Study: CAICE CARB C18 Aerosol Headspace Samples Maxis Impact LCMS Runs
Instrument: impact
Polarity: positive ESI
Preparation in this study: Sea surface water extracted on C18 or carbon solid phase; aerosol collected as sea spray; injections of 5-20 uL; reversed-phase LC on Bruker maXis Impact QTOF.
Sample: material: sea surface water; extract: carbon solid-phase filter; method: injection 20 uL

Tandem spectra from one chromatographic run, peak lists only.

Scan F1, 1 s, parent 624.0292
Mz 393.9706 int 26, Mz 455.9869 int 27, Mz 475.9920 int 35, Mz 477.9894 int 59, Mz 540.0048 int 107, Mz 558.0148 int 40, Mz 622.0287 int 1000

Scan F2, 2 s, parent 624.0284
Mz 393.9695 int 25, Mz 475.9931 int 29, Mz 477.9889 int 43, Mz 540.0049 int 105, Mz 558.0133 int 43, Mz 622.0285 int 1000

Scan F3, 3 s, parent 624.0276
Mz 393.9703 int 33, Mz 415.9712 int 23, Mz 455.9872 int 26, Mz 475.9915 int 29, Mz 477.9883 int 46, Mz 540.0046 int 124, Mz 558.0156 int 39, Mz 622.0286 int 1000, Mz 624.0338 int 24

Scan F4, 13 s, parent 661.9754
Mz 104.9956 int 146, Mz 374.9372 int 111, Mz 382.9810 int 71, Mz 390.9695 int 108, Mz 408.8459 int 91, Mz 412.8401 int 71, Mz 418.8740 int 106, Mz 420.9562 int 83, Mz 423.2931 int 68, Mz 442.9247 int 73, Mz 448.9413 int 83, Mz 455.9838 int 86, Mz 462.9185 int 101, Mz 477.9834 int 73, Mz 480.9311 int 116, Mz 483.0397 int 91, Mz 500.9418 int 81, Mz 538.9182 int 83, Mz 540.0176 int 83, Mz 557.8981 int 93, Mz 560.9269 int 78, Mz 561.0823 int 88, Mz 576.9533 int 86, Mz 594.9406 int 71, Mz 601.8673 int 108, Mz 621.8315 int 76, Mz 622.0245 int 1000, Mz 622.1143 int 113

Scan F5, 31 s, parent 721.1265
Mz 72.0478 int 29, Mz 100.1119 int 261, Mz 101.1170 int 52, Mz 272.9481 int 38, Mz 318.9049 int 29, Mz 338.9762 int 32, Mz 357.0739 int 32, Mz 394.0534 int 34, Mz 394.9658 int 29, Mz 414.9885 int 28, Mz 434.8716 int 29, Mz 452.6906 int 30, Mz 478.9971 int 36, Mz 495.7926 int 29, Mz 496.8824 int 40, Mz 517.9830 int 34, Mz 539.9961 int 101, Mz 569.2608 int 41, Mz 569.8492 int 32, Mz 583.0115 int 28, Mz 601.8569 int 33, Mz 604.8373 int 39, Mz 610.6414 int 30, Mz 622.0281 int 1000, Mz 623.0317 int 148, Mz 623.1053 int 32, Mz 624.0329 int 60, Mz 626.6361 int 29

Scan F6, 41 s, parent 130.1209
Mz 46.3734 int 456, Mz 82.2266 int 559, Mz 88.6685 int 838, Mz 92.0329 int 1000, Mz 92.0510 int 765

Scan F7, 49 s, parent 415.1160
Mz 56.0326 int 71, Mz 56.9279 int 54, Mz 158.0917 int 63, Mz 159.0307 int 55, Mz 177.1000 int 60, Mz 179.0935 int 68, Mz 184.9905 int 64, Mz 210.9955 int 47, Mz 221.0134 int 117, Mz 222.0149 int 58, Mz 223.0138 int 53, Mz 236.1820 int 55, Mz 237.0118 int 84, Mz 239.0257 int 1000, Mz 240.0322 int 114, Mz 241.0244 int 343, Mz 242.0220 int 65, Mz 249.0032 int 87, Mz 249.0283 int 64, Mz 251.0438 int 75, Mz 255.0071 int 51, Mz 257.0314 int 71, Mz 257.0848 int 74, Mz 258.0454 int 46, Mz 259.0326 int 134, Mz 267.0247 int 55, Mz 283.8805 int 57, Mz 355.8428 int 63

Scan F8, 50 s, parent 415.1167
Mz 175.0907 int 164, Mz 177.1058 int 108, Mz 184.0073 int 93, Mz 191.1149 int 102, Mz 208.1398 int 164, Mz 221.0114 int 130, Mz 223.0061 int 201, Mz 232.9506 int 111, Mz 234.9032 int 102, Mz 237.0072 int 77, Mz 238.9710 int 77, Mz 239.0232 int 1000, Mz 240.0261 int 146, Mz 240.0377 int 121, Mz 241.0235 int 563, Mz 242.0394 int 105, Mz 243.8308 int 68, Mz 251.0122 int 152, Mz 255.0228 int 118, Mz 257.0316 int 489, Mz 258.0166 int 71, Mz 259.0365 int 378, Mz 292.8793 int 105, Mz 296.9258 int 118, Mz 415.1132 int 90

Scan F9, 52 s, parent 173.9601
Mz 104.0482 int 28, Mz 118.0531 int 53, Mz 119.0623 int 73, Mz 131.0603 int 403, Mz 132.0674 int 138, Mz 133.0730 int 23, Mz 143.0586 int 27, Mz 145.0745 int 56, Mz 157.0768 int 48, Mz 158.0846 int 41, Mz 159.0922 int 1000

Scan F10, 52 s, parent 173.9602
Mz 92.0525 int 28, Mz 103.8697 int 23, Mz 104.0485 int 55, Mz 106.0639 int 23, Mz 114.8377 int 25, Mz 118.0512 int 36, Mz 119.0585 int 48, Mz 131.0610 int 557, Mz 132.0696 int 197, Mz 133.0775 int 45, Mz 134.8820 int 20, Mz 143.0589 int 28, Mz 144.0687 int 26, Mz 145.0766 int 78, Mz 146.0751 int 21, Mz 158.0861 int 77, Mz 158.9954 int 20, Mz 159.0924 int 1000

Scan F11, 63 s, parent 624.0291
Mz 393.9719 int 39, Mz 455.9871 int 24, Mz 475.9925 int 21, Mz 477.9886 int 50, Mz 540.0049 int 115, Mz 558.0135 int 36, Mz 622.0284 int 1000, Mz 624.0295 int 22

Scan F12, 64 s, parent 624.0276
Mz 393.9701 int 30, Mz 415.9703 int 25, Mz 455.9862 int 29, Mz 475.9918 int 26, Mz 477.9874 int 57, Mz 540.0059 int 124, Mz 558.0157 int 43, Mz 622.0288 int 1000, Mz 624.0301 int 25
